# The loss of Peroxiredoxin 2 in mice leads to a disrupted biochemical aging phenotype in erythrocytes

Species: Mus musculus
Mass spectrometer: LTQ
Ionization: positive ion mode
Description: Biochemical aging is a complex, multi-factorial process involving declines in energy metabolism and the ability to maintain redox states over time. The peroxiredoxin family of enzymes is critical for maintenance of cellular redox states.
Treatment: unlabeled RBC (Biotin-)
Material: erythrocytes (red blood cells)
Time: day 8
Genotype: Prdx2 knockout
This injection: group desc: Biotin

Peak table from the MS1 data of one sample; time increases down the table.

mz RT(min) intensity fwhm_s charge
670.1 4.69 9.8e3 2 -
579.0 4.69 8.6e3 3 -
677.5 4.69 7.6e3 3 -
463.3 4.69 6.9e3 6 -
682.9 4.70 2.9e4 2 -
550.2 4.70 2.4e4 4 -
360.3 4.70 1.6e4 2 -
679.4 4.70 1.3e4 2 -
276.1 4.70 1.0e4 14 -
546.7 4.70 8.7e3 3 -
670.6 4.70 7.2e3 3 -
552.0 4.70 7.1e3 7 -
120.1 4.70 6.9e3 5 -
694.1 4.70 4.6e4 2 -
558.8 4.70 3.4e4 1 1
412.5 4.70 1.8e4 9 -
405.2 4.70 1.2e4 3 -
691.1 4.70 1.1e4 3 -
555.4 4.70 1.1e4 3 -
547.1 4.70 1.0e4 3 -
921.1 4.70 7.3e3 2 1
505.2 4.70 7.3e3 9 -
705.1 4.71 4.9e4 2 1
315.1 4.71 3.7e4 2 -
700.8 4.71 2.8e4 2 -
689.7 4.71 1.9e4 3 -
696.2 4.71 1.3e4 1 -
564.4 4.71 1.2e4 2 -
566.4 4.71 1.1e4 4 -
692.1 4.71 9.6e3 2 1
698.1 4.71 7.9e3 2 -
556.6 4.71 7.8e3 1 -
434.2 4.71 7.4e3 8 -
577.5 4.72 5.2e4 3 1
568.3 4.72 4.1e4 2 -
573.2 4.72 2.4e4 2 -
711.7 4.72 2.0e4 1 -
566.2 4.72 1.8e4 5 -
575.2 4.72 1.8e4 2 -
343.2 4.72 1.8e4 3 -
